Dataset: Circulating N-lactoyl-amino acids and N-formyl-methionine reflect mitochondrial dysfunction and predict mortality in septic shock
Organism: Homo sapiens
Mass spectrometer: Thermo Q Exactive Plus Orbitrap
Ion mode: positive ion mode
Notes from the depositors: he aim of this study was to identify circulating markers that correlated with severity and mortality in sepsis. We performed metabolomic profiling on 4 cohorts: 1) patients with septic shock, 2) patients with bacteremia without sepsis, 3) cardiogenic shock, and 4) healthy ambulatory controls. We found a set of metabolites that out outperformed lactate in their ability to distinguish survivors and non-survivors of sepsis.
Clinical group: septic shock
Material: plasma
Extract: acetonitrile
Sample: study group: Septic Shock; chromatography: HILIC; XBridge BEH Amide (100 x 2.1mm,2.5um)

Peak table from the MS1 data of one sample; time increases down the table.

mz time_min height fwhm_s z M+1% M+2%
109.917 5.44 2.8e5 14 - - -
416.895 5.44 2.8e5 9 - - -
785.702 5.44 2.8e5 6 - - -
169.961 5.44 2.6e5 8 - - -
182.058 5.44 2.6e5 6 - - -
234.933 5.44 2.4e5 6 - - -
854.657 5.44 2.1e5 5 - - -
650.785 5.44 1.9e5 5 - - -
434.849 5.44 1.7e5 8 - - -
434.830 5.44 1.7e5 13 - - -
140.918 5.44 1.6e5 19 - - -
365.087 5.44 1.5e5 12 - - -
234.795 5.44 1.3e5 12 - - -
672.717 5.44 1.2e5 6 - - -
614.808 5.44 1.1e5 5 - - -
276.868 5.44 1.1e5 12 - - -
314.845 5.44 9.2e4 6 - - -
180.872 5.46 1.2e6 16 - - -
434.867 5.46 1.1e6 9 1 9 -
318.879 5.46 1.0e6 8 - - -
122.925 5.46 9.8e5 15 - - -
374.809 5.46 9.5e5 16 - - -
214.084 5.46 9.1e5 6 - - -
472.786 5.46 8.6e5 9 1 13 45
960.691 5.46 8.1e5 6 1 38 88
388.861 5.46 6.4e5 12 - - -
512.874 5.46 5.6e5 7 - - -
716.747 5.46 5.5e5 6 - - -
736.714 5.46 5.1e5 6 - - -
717.744 5.46 4.6e5 6 - - -
804.672 5.46 4.1e5 7 - - -
922.755 5.46 4.1e5 6 - - -
376.825 5.46 4.0e5 13 - - -
617.772 5.46 3.9e5 6 - - -
432.852 5.46 3.9e5 8 - - -
376.807 5.46 3.9e5 16 - - -
715.749 5.46 3.9e5 5 - - -
835.688 5.46 3.6e5 6 - - -
356.855 5.46 3.5e5 12 - - -
618.770 5.46 3.4e5 6 - - -
610.851 5.46 3.3e5 7 - - -
474.802 5.46 3.1e5 8 - - -
514.833 5.46 3.1e5 7 - - -
588.751 5.46 2.9e5 5 - - -
735.715 5.46 2.9e5 5 - - -
624.749 5.46 2.8e5 8 - - -
619.766 5.46 2.5e5 6 - - -
806.669 5.46 2.5e5 6 - - -
815.721 5.46 2.4e5 5 - - -
534.805 5.46 2.4e5 9 - - -
572.761 5.46 2.2e5 8 - - -
136.071 5.46 2.1e5 15 - - -
140.942 5.46 2.1e5 13 - - -
668.259 5.46 2.0e5 5 - - -
806.653 5.46 2.0e5 13 - - -
784.705 5.46 1.9e5 5 - - -
390.858 5.46 1.8e5 13 - - -
79.990 5.46 1.7e5 16 - - -
514.872 5.46 1.7e5 10 - - -
516.831 5.46 1.7e5 6 - - -
787.692 5.46 1.7e5 5 - - -
722.726 5.46 1.6e5 13 - - -
534.824 5.46 1.6e5 12 - - -
612.849 5.46 1.5e5 5 - - -
526.773 5.46 1.5e5 9 - - -
748.763 5.46 1.1e5 5 - - -
392.968 5.46 1.1e5 6 - - -
182.888 5.46 1.1e5 12 - - -
121.916 5.46 1.1e5 14 - - -
123.920 5.46 1.1e5 8 - - -
728.758 5.46 1.0e5 14 - - -
853.660 5.46 1.0e5 5 - - -
630.823 5.48 1.1e6 7 1 14 -
165.967 5.48 1.1e6 3 - - -
414.897 5.48 1.0e6 9 - - -
584.815 5.48 8.5e5 8 - - -
194.905 5.48 7.4e5 9 - - -
112.896 5.48 7.0e5 15 - - -
920.756 5.48 5.7e5 6 - - -
77.927 5.48 5.4e5 12 - - -
294.880 5.48 5.1e5 9 - - -
428.795 5.48 4.9e5 9 - - -
570.762 5.48 4.9e5 9 - - -
84.911 5.48 4.8e5 16 - - -
513.054 5.48 4.6e5 5 - - -
586.812 5.48 4.6e5 8 - - -
728.801 5.48 4.2e5 6 - - -
687.725 5.48 3.7e5 6 - - -
768.713 5.48 3.2e5 8 - - -
138.933 5.48 3.2e5 13 - - -
637.739 5.48 3.1e5 7 - - -
826.776 5.48 3.1e5 7 - - -
884.679 5.48 3.1e5 6 - - -
688.723 5.48 3.1e5 6 - - -
138.934 5.48 3.1e5 10 - - -
320.877 5.48 3.0e5 11 - - -
834.690 5.48 2.9e5 5 - - -
904.645 5.48 2.8e5 5 - - -
866.708 5.48 2.8e5 5 - - -
786.701 5.48 2.7e5 7 - - -
814.723 5.48 2.6e5 5 - - -
696.780 5.48 2.6e5 6 - - -
697.779 5.48 2.6e5 6 - - -
416.855 5.48 2.5e5 8 - - -
883.679 5.48 2.4e5 5 - - -
236.903 5.48 2.3e5 12 - - -
98.926 5.48 2.2e5 17 - - -
308.850 5.48 2.1e5 8 - - -
964.683 5.48 2.1e5 7 - - -
137.818 5.48 2.0e5 15 - - -
612.809 5.48 1.9e5 7 - - -
83.222 5.48 1.8e5 9 - - -
932.667 5.48 1.8e5 5 - - -
670.716 5.48 1.7e5 15 - - -
124.923 5.48 1.7e5 14 - - -
632.802 5.48 1.7e5 9 - - -
902.649 5.48 1.7e5 5 - - -
315.879 5.48 1.7e5 10 - - -
572.780 5.48 1.6e5 13 - - -
510.741 5.48 1.6e5 15 - - -
708.827 5.48 1.5e5 5 - - -
355.012 5.48 1.3e5 6 - - -
236.893 5.48 1.0e5 10 - - -
232.967 5.48 9.9e4 8 - - -
138.994 5.48 8.3e4 7 - - -
278.848 5.48 7.8e4 9 - - -
121.923 5.50 5.4e5 14 - - -
265.035 5.50 3.7e5 5 - - -
670.759 5.50 2.7e5 9 - - -
230.079 5.50 2.3e5 5 - - -
114.893 5.50 2.3e5 16 - - -
695.783 5.50 2.2e5 7 - - -
634.784 5.50 1.1e5 9 - - -
310.847 5.50 1.1e5 7 - - -
178.865 5.50 1.0e5 8 - - -
459.898 5.52 1.1e6 7 - - -
655.852 5.52 1.0e6 6 - - -
132.066 5.52 6.8e5 6 - - -
756.839 5.52 6.4e5 5 - - -
559.873 5.52 5.8e5 5 - - -
657.852 5.52 5.6e5 6 - - -
796.775 5.52 5.3e5 5 - - -
758.839 5.52 4.7e5 3 - - -
698.797 5.52 4.7e5 6 - - -
401.856 5.52 4.1e5 6 - - -
368.926 5.52 3.9e5 6 - - -
207.978 5.52 3.8e5 6 - - -
600.819 5.52 2.9e5 6 - - -
518.874 5.52 2.8e5 6 - - -
504.841 5.52 2.5e5 6 - - -
894.749 5.52 2.4e5 5 - - -
753.829 5.52 2.1e5 5 - - -
700.796 5.52 2.0e5 5 - - -
662.861 5.52 2.0e5 5 - - -
793.761 5.52 1.7e5 7 - - -
504.822 5.52 1.5e5 6 - - -
597.807 5.52 1.2e5 6 - - -
79.925 5.52 8.7e4 13 - - -
564.843 5.52 7.9e4 7 - - -
224.943 5.54 1.1e6 6 - - -
464.906 5.54 1.0e6 7 - - -
687.888 5.54 1.0e6 5 - - -
404.866 5.54 1.0e6 6 - - -
690.898 5.54 9.2e5 5 - - -
592.921 5.54 8.4e5 5 - - -
494.944 5.54 8.3e5 5 - - -
589.911 5.54 7.4e5 5 - - -
491.935 5.54 6.6e5 5 - - -
319.910 5.54 6.5e5 6 - - -
502.843 5.54 6.2e5 7 - - -
398.966 5.54 5.6e5 5 - - -
300.988 5.54 5.3e5 3 - - -
306.889 5.54 4.9e5 6 - - -
461.895 5.54 4.7e5 5 - - -
406.864 5.54 4.5e5 6 - - -
689.889 5.54 4.5e5 5 - - -
324.918 5.54 4.4e5 6 - - -
221.933 5.54 4.3e5 6 - - -
366.911 5.54 4.0e5 6 - - -
332.911 5.54 3.6e5 6 - - -
562.863 5.54 3.4e5 7 - - -
172.973 5.54 2.9e5 6 - - -
464.887 5.54 2.9e5 6 - - -
591.909 5.54 2.9e5 5 - - -
499.833 5.54 2.6e5 6 - - -
420.897 5.54 2.4e5 5 - - -
136.958 5.54 1.9e5 10 - - -
363.900 5.54 1.9e5 6 - - -
303.879 5.54 1.8e5 6 - - -
348.957 5.54 1.7e5 6 - - -
270.950 5.54 1.6e5 6 - - -
365.917 5.54 1.4e5 6 - - -
338.851 5.54 1.0e5 14 - - -
234.930 5.56 5.3e5 6 - - -
136.960 5.56 2.9e5 7 - - -
362.855 5.56 1.8e5 7 - - -
406.845 5.56 1.7e5 7 - - -
196.060 5.56 1.6e5 5 - - -
662.818 5.56 1.4e5 6 - - -
99.055 5.56 1.1e5 9 - - -
343.981 5.58 1.2e6 5 - - -
308.984 5.58 1.0e6 5 - - -
138.920 5.58 8.7e5 19 - - -
213.006 5.58 7.2e5 5 - - -
175.050 5.58 7.2e5 5 - - -
403.943 5.58 7.0e5 5 - - -
155.041 5.58 5.3e5 5 - - -
441.958 5.58 3.8e5 7 - - -
245.944 5.58 3.5e5 5 - - -
248.002 5.58 3.3e5 5 - - -
94.933 5.58 2.6e5 12 - - -
216.063 5.58 1.6e5 6 - - -
133.074 5.58 1.3e5 5 - - -
86.060 5.58 1.0e5 8 - - -
241.095 5.60 5.1e5 5 - - -
176.882 5.60 3.8e5 15 - - -
136.993 5.60 3.0e5 16 - - -
94.926 5.60 2.3e5 15 - - -
534.786 5.60 1.6e5 15 - - -
176.886 5.60 1.5e5 15 - - -
314.787 5.62 1.0e6 7 - - -
232.842 5.62 1.0e6 7 - - -
405.079 5.62 9.5e5 4 - - -
276.832 5.62 8.5e5 7 - - -
396.022 5.62 7.7e5 4 - - -
316.786 5.62 4.4e5 7 - - -
412.764 5.62 4.0e5 7 - - -
309.100 5.62 3.9e5 4 - - -
300.043 5.62 3.2e5 5 - - -
116.030 5.62 3.2e5 5 - - -
474.765 5.62 3.0e5 7 - - -
203.139 5.62 2.8e5 6 - - -
278.830 5.62 1.9e5 13 - - -
414.762 5.62 1.8e5 16 - - -
338.832 5.62 1.6e5 7 - - -
572.741 5.62 1.6e5 15 - - -
94.926 5.62 1.4e5 17 - - -
476.762 5.62 1.4e5 6 - - -
634.740 5.62 1.3e5 5 - - -
81.045 5.62 8.8e4 8 - - -
203.087 5.64 1.2e6 8 - - -
208.119 5.64 8.9e5 7 - - -
376.788 5.64 5.4e5 7 - - -
234.840 5.64 3.0e5 6 - - -
210.122 5.64 2.9e5 6 - - -
201.066 5.64 2.8e5 7 - - -
476.744 5.64 2.7e5 6 - - -
378.786 5.64 2.0e5 6 - - -
118.061 5.64 2.0e5 5 - - -
370.754 5.64 1.5e5 6 - - -
540.392 5.66 9.6e5 5 - - -
178.951 5.66 7.0e5 6 - - -
175.108 5.66 4.1e5 5 - - -
414.744 5.66 2.8e5 6 - - -
84.044 5.66 2.5e5 8 - - -
676.655 5.66 1.7e5 5 - - -
638.700 5.66 1.6e5 5 - - -
172.166 5.68 9.8e5 5 - - -
74.060 5.68 8.1e5 6 - - -
229.155 5.68 4.8e5 8 - - -
111.148 5.68 3.6e5 5 - - -
124.087 5.68 2.0e5 7 - - -
116.107 5.68 1.3e5 6 - - -
216.868 5.68 1.1e5 5 - - -
100.112 5.68 7.5e4 5 - - -
274.910 5.70 7.1e5 3 - - -
83.060 5.70 3.4e5 5 - - -
291.127 5.71 1.2e6 5 - - -
348.100 5.71 1.2e6 6 - - -
546.955 5.71 1.2e6 7 - - -
134.019 5.71 9.9e5 8 - - -
246.033 5.71 8.5e5 6 - - -
357.157 5.71 7.6e5 9 - - -
98.058 5.71 6.4e5 7 - - -
450.977 5.71 6.0e5 8 - - -
285.178 5.71 3.9e5 6 - - -
214.056 5.71 3.0e5 25 - - -
328.035 5.73 1.2e6 6 - - -
301.035 5.73 1.0e6 7 - - -
628.959 5.73 8.7e5 8 - - -
257.143 5.73 7.3e5 5 - - -
657.979 5.73 6.8e5 10 - - -
616.977 5.73 6.3e5 9 - - -
587.957 5.73 6.2e5 7 - - -
128.948 5.73 5.5e5 10 - - -
439.160 5.73 4.8e5 9 - - -
792.965 5.73 4.8e5 7 - - -
739.982 5.73 4.7e5 9 - - -
532.981 5.73 3.9e5 7 - - -
821.987 5.73 3.7e5 6 - - -
780.983 5.73 3.5e5 7 - - -
512.106 5.73 3.5e5 8 - - -
203.176 5.73 3.4e5 6 - - -
874.967 5.73 3.2e5 8 - - -
288.079 5.73 3.2e5 7 - - -
147.003 5.73 3.1e5 9 - - -
202.006 5.75 1.2e6 5 - - -
75.444 5.75 1.0e6 5 - - -
612.021 5.75 9.9e5 5 - - -
307.971 5.75 7.6e5 5 - - -
241.998 5.75 7.1e5 6 - - -
617.500 5.75 6.3e5 5 - - -
635.982 5.75 5.7e5 5 - - -
858.992 5.75 5.4e5 8 - - -
84.081 5.75 5.3e5 9 - - -
751.963 5.75 5.0e5 6 - - -
301.990 5.75 5.0e5 7 - - -
534.493 5.75 4.9e5 5 - - -
553.980 5.75 4.7e5 5 - - -
833.966 5.75 3.8e5 15 - - -
471.977 5.75 3.6e5 6 - - -
76.039 5.75 3.0e5 8 - - -
452.085 5.75 2.6e5 6 - - -
135.003 5.75 2.2e5 8 - - -
896.003 5.77 1.2e6 14 2 66 -
696.031 5.77 1.1e6 6 - - -
535.497 5.77 1.1e6 6 - - -
336.986 5.77 9.8e5 33 - - -
391.980 5.77 9.7e5 5 - - -
555.986 5.77 8.7e5 5 - - -
778.034 5.77 8.2e5 5 - - -
534.975 5.77 7.8e5 9 - - -
576.498 5.77 7.4e5 5 - - -
78.046 5.77 7.2e5 6 - - -
860.037 5.77 7.1e5 3 - - -
694.024 5.77 6.9e5 5 - - -
473.983 5.77 6.8e5 6 - - -
637.990 5.77 6.7e5 6 - - -
698.981 5.77 6.0e5 7 - - -
658.503 5.77 4.8e5 5 - - -
389.973 5.77 4.6e5 5 - - -
575.495 5.77 3.8e5 5 - - -
560.982 5.77 2.8e5 8 - - -
87.749 5.77 2.6e5 32 - - -
615.912 5.77 2.3e5 7 - - -
903.987 5.77 2.1e5 6 - - -
638.012 5.79 1.1e6 16 2 44 -
568.992 5.79 1.0e6 16 - - -
486.489 5.79 9.4e5 7 - - -
949.987 5.79 7.6e5 22 - - -
430.104 5.79 7.6e5 9 - - -
84.556 5.79 6.1e5 15 - - -
961.465 5.79 5.4e5 11 - - -
93.667 5.79 3.9e5 9 - - -
87.218 5.79 3.8e5 17 - - -
915.968 5.79 3.5e5 8 - - -
292.977 5.79 3.4e5 21 - - -
597.512 5.79 3.4e5 10 - - -
802.021 5.81 1.2e6 11 - - -
773.499 5.81 1.0e6 9 2 48 -
814.501 5.81 8.4e5 11 - - -
884.023 5.81 7.9e5 8 2 55 -
855.502 5.81 7.3e5 16 - - -
989.986 5.81 7.3e5 10 - - -
761.518 5.81 6.9e5 13 - - -
500.992 5.81 6.0e5 22 - - -
879.462 5.81 5.8e5 18 - - -
802.520 5.81 5.7e5 10 - - -
78.107 5.81 5.2e5 5 - - -
582.995 5.81 4.5e5 18 - - -
966.023 5.81 4.0e5 10 2 79 -
96.329 5.81 2.8e5 11 - - -
747.002 5.81 2.6e5 10 - - -
528.493 5.81 2.6e5 5 - - -
674.957 5.81 2.3e5 7 - - -
732.498 5.83 1.1e6 16 - - -
228.022 5.83 8.3e5 36 - - -
87.977 5.83 8.2e5 37 - - -
172.980 5.83 6.9e5 34 - - -
978.004 5.83 6.4e5 9 - - -
843.521 5.83 5.7e5 13 - - -
457.467 5.83 4.1e5 9 - - -
978.506 5.83 3.6e5 15 - - -
786.985 5.83 3.2e5 32 - - -
267.111 5.85 1.2e6 6 - - -
418.989 5.85 9.5e5 20 - - -
527.991 5.85 9.0e5 10 - - -
937.003 5.85 8.6e5 11 - - -
826.481 5.85 8.3e5 13 2 53 -
432.974 5.85 7.7e5 16 - - -
867.483 5.85 6.8e5 15 - - -
679.515 5.85 6.8e5 17 - - -
937.504 5.85 4.2e5 15 - - -
474.000 5.85 2.6e5 6 - - -
104.920 5.85 1.9e5 13 - - -
907.983 5.87 1.2e6 18 2 64 -
333.139 5.87 8.0e5 6 - - -
187.012 5.87 3.3e5 10 - - -
816.020 5.89 4.5e5 5 - - -
625.017 5.91 1.2e6 6 - - -
765.062 5.91 1.1e6 6 - - -
84.044 5.91 1.1e6 6 - - -
529.011 5.91 1.0e6 6 - - -
570.012 5.91 1.0e6 6 - - -
611.014 5.91 1.0e6 6 - - -
459.031 5.91 9.6e5 5 - - -
581.992 5.91 9.5e5 6 - - -
441.094 5.91 8.7e5 5 - - -
663.996 5.91 8.4e5 5 - - -
605.101 5.91 8.2e5 5 - - -
